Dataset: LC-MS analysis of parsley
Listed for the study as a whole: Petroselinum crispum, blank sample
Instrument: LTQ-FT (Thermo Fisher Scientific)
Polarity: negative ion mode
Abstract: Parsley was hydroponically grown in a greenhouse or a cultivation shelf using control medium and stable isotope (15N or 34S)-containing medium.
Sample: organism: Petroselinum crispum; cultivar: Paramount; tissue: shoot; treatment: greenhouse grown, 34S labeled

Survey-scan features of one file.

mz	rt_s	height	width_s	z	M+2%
499.1464	2445	4.1e4	18	1	-
573.1830	2445	3.6e4	16	1	-
923.2841	2445	2.7e4	14	1	-
685.2564	2445	2.4e4	14	1	-
755.2048	2445	1.9e4	11	1	-
385.0781	2445	1.9e4	18	1	-
1047.4292	2445	1.9e4	16	1	-
573.1469	2445	1.8e4	41	-	-
889.2628	2445	1.8e4	11	1	-
563.1988	2445	1.7e4	16	-	-
801.2098	2447	2.7e4	13	1	-
589.1777	2450	8.2e4	18	1	-
849.3042	2450	3.6e4	18	1	-
511.1675	2450	2.7e4	18	1	-
618.2044	2450	1.8e4	18	1	-
461.1670	2452	5.3e4	16	1	-
973.4506	2452	2.3e4	13	1	-
581.6202	2452	1.9e4	28	-	-
467.1776	2452	1.7e4	18	-	-
415.1614	2454	5.7e4	25	1	-
1245.3748	2454	5.1e4	11	1	21
1169.3588	2454	3.0e4	13	1	23
526.2168	2454	2.6e4	29	-	-
859.4185	2454	2.2e4	13	1	-
897.4347	2454	2.1e4	11	1	-
679.2825	2454	1.8e4	20	-	-
531.1152	2454	1.6e4	13	-	-
825.3761	2456	9.6e4	13	1	9
749.3605	2456	8.8e4	11	1	8
387.2028	2456	6.4e4	16	1	-
489.1044	2456	4.1e4	16	1	-
1143.3062	2456	2.9e4	11	1	15
523.2040	2456	2.6e4	53	-	-
781.1240	2456	2.3e4	16	1	-
477.1243	2456	1.9e4	27	-	-
777.3199	2456	1.7e4	11	1	-
723.3085	2458	6.3e4	12	1	-
877.3717	2458	5.7e4	23	1	11
801.3551	2458	4.8e4	12	1	-
823.3602	2458	4.4e4	16	1	-
737.1576	2458	3.7e4	18	1	-
1195.3017	2458	1.8e4	12	1	-
629.2094	2461	3.3e4	16	1	-
707.3140	2461	2.7e4	16	1	-
827.2977	2463	7.3e4	12	1	15
679.3397	2463	5.9e4	14	1	-
487.1462	2463	5.7e4	20	1	-
875.3555	2463	5.0e4	18	1	-
593.2093	2463	3.1e4	16	-	-
711.3452	2463	2.5e4	80	-	-
1173.3534	2463	2.3e4	9	1	-
1225.3486	2463	2.2e4	12	1	24
547.1677	2463	2.0e4	18	1	-
413.1457	2465	8.8e4	16	1	-
605.1520	2465	6.7e4	14	1	-
445.2115	2465	4.0e4	14	1	-
759.3085	2465	3.2e4	16	1	-
567.2664	2465	2.7e4	14	1	-
767.2042	2465	2.5e4	14	1	-
523.2768	2465	2.0e4	12	-	-
479.1200	2465	1.9e4	21	1	-
561.1832	2468	3.4e4	18	1	-
471.2452	2470	5.6e4	14	1	-
525.2196	2470	5.0e4	16	1	-
365.1820	2470	4.2e4	16	1	-
385.1143	2470	3.0e4	9	-	-
479.2141	2470	1.9e4	16	1	-
629.2454	2472	9.7e4	14	1	-
503.1776	2472	4.2e4	16	1	-
587.1623	2472	3.3e4	18	1	-
565.2508	2474	4.4e4	31	-	-
973.4501	2474	2.6e4	14	1	-
519.2453	2474	1.6e4	28	-	-
723.1779	2477	5.9e4	16	1	8
519.1150	2477	4.3e4	16	1	-
767.1679	2477	2.2e4	22	1	-
971.4348	2477	2.1e4	16	-	-
631.2612	2479	6.7e4	14	1	-
385.1145	2479	4.2e4	13	1	-
785.3458	2479	2.2e4	16	1	-
875.3200	2481	5.9e4	15	1	12
613.2145	2481	3.3e4	16	1	-
497.2245	2481	3.3e4	16	1	-
277.1297	2481	1.7e4	24	-	-
715.2462	2484	7.5e4	13	1	-
504.1519	2484	3.1e4	19	1	-
697.2351	2484	2.0e4	17	1	-
873.3034	2486	7.2e4	27	1	-
623.1986	2486	3.5e4	19	1	-
733.2199	2486	3.1e4	15	1	-
481.1933	2486	2.9e4	17	1	-
679.2824	2486	2.4e4	19	1	-
799.3038	2486	2.2e4	13	-	-
757.2567	2488	6.1e4	19	1	8
959.3404	2488	3.3e4	12	1	-
631.1888	2488	2.6e4	33	-	-
607.2980	2488	2.2e4	12	1	-
843.2572	2488	2.2e4	17	1	-
695.2198	2488	2.1e4	17	1	-
657.2406	2488	1.9e4	14	1	-
781.2198	2488	1.6e4	12	-	-
643.2248	2490	7.6e4	14	1	-
841.2046	2490	6.0e4	12	1	9
750.1892	2490	3.7e4	14	1	-
829.2793	2490	2.4e4	17	1	25
785.2518	2490	2.2e4	14	1	-
415.1251	2490	1.7e4	16	1	-
899.2467	2490	1.6e4	12	1	-
683.3134	2491	3.4e4	14	1	-
737.2884	2491	3.0e4	12	1	-
791.2624	2491	2.9e4	14	1	-
443.1200	2491	1.8e4	16	-	-
526.2204	2491	1.8e4	14	-	-
581.6167	2491	1.7e4	14	-	-
487.1463	2494	6.2e4	16	1	-
781.1474	2494	5.6e4	18	-	-
561.2195	2494	5.4e4	14	1	-
325.0932	2494	4.9e4	8	-	-
754.2572	2494	3.9e4	14	1	14
963.4076	2494	2.8e4	14	1	21
761.2669	2494	2.3e4	16	1	-
387.1665	2494	2.2e4	21	1	-
581.1884	2494	2.1e4	18	1	-
1033.4346	2494	2.1e4	12	1	-
833.3450	2496	9.3e4	12	1	7
629.2093	2496	4.7e4	14	1	-
807.3302	2496	3.5e4	12	1	-
417.1772	2496	3.2e4	20	1	-
373.1872	2496	3.1e4	18	-	-
903.3144	2496	2.5e4	12	1	-
847.3249	2496	2.4e4	14	1	-
925.3942	2496	2.2e4	14	1	-
587.2354	2496	2.1e4	16	-	-
763.3398	2496	2.0e4	18	1	-
581.6082	2496	1.8e4	27	-	-
779.2771	2496	1.7e4	14	1	-
650.0279	2496	1.7e4	30	-	-
325.0933	2498	6.4e4	12	1	-
741.2616	2498	6.4e4	14	1	-
877.3355	2498	3.7e4	10	1	-
881.4040	2498	2.1e4	12	1	-
751.3401	2498	1.9e4	12	1	-
923.3773	2500	5.1e4	14	1	-
335.1715	2500	3.2e4	14	-	-
539.2352	2500	2.8e4	16	1	-
927.3146	2500	2.5e4	20	1	-
811.2308	2500	2.3e4	10	1	-
800.2979	2500	1.8e4	18	1	-
879.3875	2502	5.4e4	14	1	-
607.2614	2502	3.2e4	16	1	-
723.3083	2502	2.4e4	14	1	-
797.3816	2502	2.3e4	10	1	-
893.3668	2502	1.9e4	16	1	-
526.2037	2502	1.8e4	35	-	-
475.1728	2502	1.8e4	16	-	-
413.1852	2504	7.5e4	14	1	-
787.3034	2504	5.6e4	12	1	-
875.3955	2504	2.6e4	12	1	-
969.4185	2506	7.0e4	12	1	-
973.3556	2506	6.6e4	12	1	15
511.1464	2506	5.4e4	14	1	-
853.3723	2506	3.3e4	32	1	-
263.0929	2506	2.5e4	14	-	-
855.3516	2506	2.5e4	16	1	-
375.1665	2506	2.4e4	65	1	-
526.1949	2506	1.7e4	8	-	-
769.3501	2508	7.7e4	12	1	-
307.1402	2508	6.9e4	14	1	-
799.3036	2508	5.7e4	14	1	-
979.3673	2508	2.6e4	14	-	-
581.5798	2508	1.7e4	14	-	-
879.3717	2510	2.1e4	8	-	-
923.4136	2510	2.1e4	13	1	-
857.3096	2510	2.1e4	18	1	-
777.2828	2510	2.0e4	15	1	-
371.0986	2512	5.5e4	6	-	-
653.3031	2512	3.5e4	17	1	-
579.1938	2512	2.9e4	15	1	-
723.3658	2512	2.8e4	13	1	-
639.2512	2512	2.6e4	15	1	-
1035.4502	2512	2.1e4	15	1	-
509.1309	2512	2.0e4	15	-	-
977.2562	2512	2.0e4	8	-	-
594.2127	2512	1.8e4	15	-	-
337.0933	2514	9.7e4	19	1	-
785.3451	2514	9.2e4	15	1	7
504.1518	2514	4.7e4	21	-	-
463.1252	2514	3.7e4	15	1	-
423.1302	2514	3.1e4	17	1	-
713.3610	2514	2.6e4	58	-	-
467.2139	2514	2.0e4	13	-	-
515.1774	2514	1.8e4	13	-	-
473.1670	2516	7.2e4	15	1	-
377.1821	2516	3.2e4	17	-	-
545.2248	2516	2.5e4	15	1	-
361.1660	2516	1.9e4	11	-	-
811.2887	2516	1.6e4	13	1	-
737.3239	2518	8.8e4	13	1	6
569.2245	2518	8.3e4	15	1	-
819.3297	2518	2.5e4	13	1	-
499.2402	2518	2.2e4	17	1	-
381.1326	2518	2.1e4	13	-	-
691.3184	2518	1.9e4	17	1	-
895.3246	2518	1.8e4	11	1	-
453.2347	2518	1.8e4	15	-	-
465.2347	2521	7.1e4	14	1	-
1025.3139	2521	3.3e4	13	1	16
761.3243	2521	2.9e4	16	1	-
645.2043	2521	2.5e4	16	1	-
631.2614	2521	2.0e4	20	1	-
787.2673	2521	1.9e4	18	1	-
650.0154	2521	1.8e4	19	-	-
681.2980	2521	1.7e4	39	1	-
473.1095	2521	1.6e4	13	-	-
393.1771	2523	7.3e4	14	1	-
681.1675	2523	5.7e4	14	1	-
837.3404	2523	3.4e4	12	1	-
743.2039	2523	2.8e4	12	1	-
765.2825	2523	2.5e4	12	1	-
526.2101	2523	2.1e4	44	-	-
775.3034	2523	1.8e4	12	1	-
759.2725	2523	1.7e4	14	1	46
613.9083	2523	1.6e4	37	-	-
491.1775	2525	4.8e4	18	1	-
863.3196	2525	3.7e4	25	1	-
715.2462	2525	2.7e4	18	1	-
631.1886	2525	2.7e4	18	-	-
413.1094	2525	2.6e4	20	1	-
593.2820	2525	1.8e4	31	1	-
833.3086	2527	9.2e4	18	1	-
785.2511	2527	5.2e4	14	1	-
489.2379	2527	4.8e4	16	-	-
655.1518	2527	4.3e4	14	1	-
431.1928	2527	4.2e4	18	1	-
981.2525	2527	3.9e4	12	1	-
445.1720	2527	2.9e4	16	1	-
369.1196	2527	2.8e4	16	1	-
589.2507	2527	2.5e4	16	1	-
891.3507	2527	2.2e4	18	1	-
519.2454	2527	2.0e4	27	1	-
669.2616	2527	1.7e4	14	-	-
565.2508	2528	6.1e4	25	1	-
515.2715	2528	3.2e4	14	1	-
809.2877	2528	2.3e4	16	1	-
1071.3577	2528	2.2e4	10	1	-
385.1509	2528	2.1e4	23	-	-
889.2623	2528	2.0e4	14	1	-
548.1253	2528	1.6e4	14	-	-
979.3667	2530	9.7e4	14	1	-
1127.3099	2530	3.0e4	14	1	-
969.4191	2530	2.5e4	16	-	-
567.2090	2530	2.1e4	18	1	-
526.1952	2530	1.8e4	12	-	-
649.1623	2530	1.8e4	16	1	-
1035.3191	2532	5.6e4	12	1	21
835.3255	2532	3.7e4	20	1	-
399.0937	2532	2.6e4	20	1	-
543.2090	2532	2.3e4	14	1	-
549.2196	2534	4.0e4	16	1	-
971.4342	2534	3.3e4	13	1	-
433.2085	2534	2.9e4	15	1	-
981.3825	2537	9.2e4	11	1	10
593.2091	2537	7.9e4	15	1	-
641.3034	2537	7.8e4	23	1	-
861.4354	2537	2.8e4	17	1	-
585.3132	2537	2.0e4	13	1	-
581.5903	2537	1.9e4	6	-	-
579.1362	2537	1.8e4	13	-	-
526.2019	2537	1.8e4	10	-	-
879.3878	2539	3.8e4	19	1	-
517.1444	2539	1.8e4	24	1	-
1009.4504	2539	1.8e4	13	1	-
493.1932	2541	8.8e4	13	1	-
381.1924	2541	3.9e4	17	1	-
584.1628	2541	3.5e4	17	1	-
881.4040	2541	3.4e4	13	1	-
797.3460	2541	2.1e4	13	1	-
581.5966	2541	2.0e4	42	-	-
1035.4502	2541	1.9e4	23	-	-
941.2941	2541	1.7e4	13	1	-
469.1358	2543	6.0e4	13	1	-
423.1302	2543	5.0e4	10	1	-
651.2510	2543	3.1e4	13	1	-
749.3611	2543	2.4e4	10	1	-
535.1829	2543	2.3e4	13	-	-
585.1833	2543	1.9e4	15	-	-
657.2769	2545	7.2e4	11	1	-
613.2148	2545	2.9e4	13	-	-
499.2405	2545	2.9e4	11	-	-
977.3520	2545	1.6e4	13	1	-
709.1632	2547	5.7e4	13	1	-
877.3726	2547	5.7e4	15	1	-
819.2938	2547	4.6e4	13	1	-
501.1624	2547	3.9e4	20	1	-
453.2348	2547	1.7e4	11	-	-
967.4051	2547	1.7e4	24	-	-
659.2205	2550	9.6e4	15	1	-
1035.2643	2550	6.6e4	11	1	17
871.3254	2550	5.2e4	13	1	-
417.1775	2550	4.2e4	24	1	-
843.2586	2550	3.8e4	15	1	-
893.3100	2550	3.7e4	13	1	-
652.1750	2550	3.6e4	27	-	-
785.2648	2550	2.4e4	13	-	-
765.3204	2550	2.1e4	15	1	-
643.2255	2550	2.1e4	29	1	-
552.5198	2550	1.9e4	56	-	-
741.2628	2552	9.7e4	25	1	-
827.2631	2552	8.8e4	16	1	-
373.1875	2552	8.1e4	24	1	-
1015.3685	2552	4.6e4	15	1	-
781.2210	2552	4.4e4	20	1	-
835.3627	2552	3.6e4	18	1	-
581.6055	2552	3.2e4	9	-	-
526.2158	2552	3.2e4	14	-	-
863.4310	2552	3.0e4	27	1	-
480.4593	2552	2.1e4	9	-	-
1195.3770	2552	2.1e4	11	1	-
477.1414	2552	2.0e4	15	-	-
777.3201	2552	1.8e4	20	1	-
861.2845	2554	7.3e4	16	1	-
325.0850	2554	5.2e4	14	-	-
713.3044	2554	4.0e4	18	1	-
1107.3230	2554	3.4e4	14	1	-
650.0364	2554	3.0e4	16	-	-
613.9184	2554	2.8e4	15	-	-
419.1931	2554	2.8e4	22	-	-
631.1887	2554	2.7e4	21	-	-
1111.3910	2554	2.5e4	16	1	-
690.6561	2554	2.4e4	13	-	-
1381.2767	2554	2.4e4	21	-	-
1021.3218	2554	2.3e4	18	1	-
633.2417	2554	2.3e4	22	1	-
867.2225	2554	2.2e4	14	1	-
645.2052	2554	2.2e4	20	-	-
552.5277	2554	2.1e4	23	-	-
736.7043	2554	1.8e4	25	-	-
845.3476	2556	9.1e4	16	1	15
1069.3813	2556	9.0e4	16	1	20
651.1614	2556	7.0e4	18	1	10
959.3426	2556	3.5e4	16	1	-
1023.2649	2556	3.0e4	20	1	-
526.2242	2556	2.4e4	18	-	-
581.6145	2556	2.4e4	25	-	-
545.1892	2556	1.8e4	16	-	-
305.0872	2556	1.8e4	16	-	-
480.4670	2556	1.8e4	18	-	-
651.1503	2556	1.7e4	21	1	-
758.2613	2556	1.6e4	34	-	-
923.3214	2558	8.8e4	16	1	13
815.2637	2558	6.1e4	16	1	-
581.6244	2558	4.4e4	14	-	-
130.2415	2558	4.3e4	16	-	-
526.2322	2558	4.2e4	12	-	-
650.0465	2558	3.9e4	14	1	-
743.2567	2558	3.5e4	18	1	-
613.9308	2558	3.2e4	14	-	-
651.2232	2558	3.0e4	18	1	-
480.4735	2558	3.0e4	14	-	-
690.6746	2558	2.9e4	14	-	-
736.7180	2558	2.7e4	16	-	-
552.5375	2558	2.7e4	11	-	-
1105.0586	2558	2.5e4	9	-	-
409.2934	2558	2.0e4	23	-	-
442.0369	2558	1.9e4	23	-	-
751.3051	2558	1.9e4	18	-	-
850.0547	2558	1.8e4	12	-	-
1051.2979	2561	4.4e4	18	1	15
652.2136	2561	3.2e4	16	-	-
399.1305	2561	1.9e4	25	-	-
843.2947	2563	4.9e4	14	1	-
325.0866	2563	4.7e4	23	1	-
757.2579	2563	4.5e4	27	-	-
805.3155	2563	3.4e4	16	1	-
721.2939	2563	2.9e4	23	1	-
891.2586	2563	2.4e4	14	1	-
841.2080	2563	2.3e4	12	1	-
704.1059	2563	2.2e4	23	1	-
920.3147	2563	2.2e4	25	-	-
673.1766	2563	2.2e4	25	1	-
1167.3111	2563	1.9e4	10	-	-
552.5456	2563	1.7e4	23	-	-
857.2742	2565	8.7e4	14	1	-
515.1419	2565	6.0e4	18	1	-
861.2112	2565	5.5e4	16	1	-
783.3127	2565	5.5e4	14	1	-
833.3108	2565	3.5e4	14	1	-
949.3005	2565	3.1e4	16	1	-
565.1577	2565	2.8e4	16	1	-
650.0141	2565	2.3e4	14	-	-
859.3630	2565	2.1e4	9	1	-
480.4502	2565	2.0e4	9	-	-
689.1507	2565	2.0e4	21	-	-
690.6447	2565	1.8e4	12	-	-
883.2888	2568	6.8e4	14	1	-
531.1731	2568	6.1e4	14	1	-
779.3152	2568	3.9e4	12	1	-
427.1983	2568	2.9e4	16	-	-
965.2593	2568	2.9e4	12	1	-
471.1881	2568	2.2e4	18	-	-
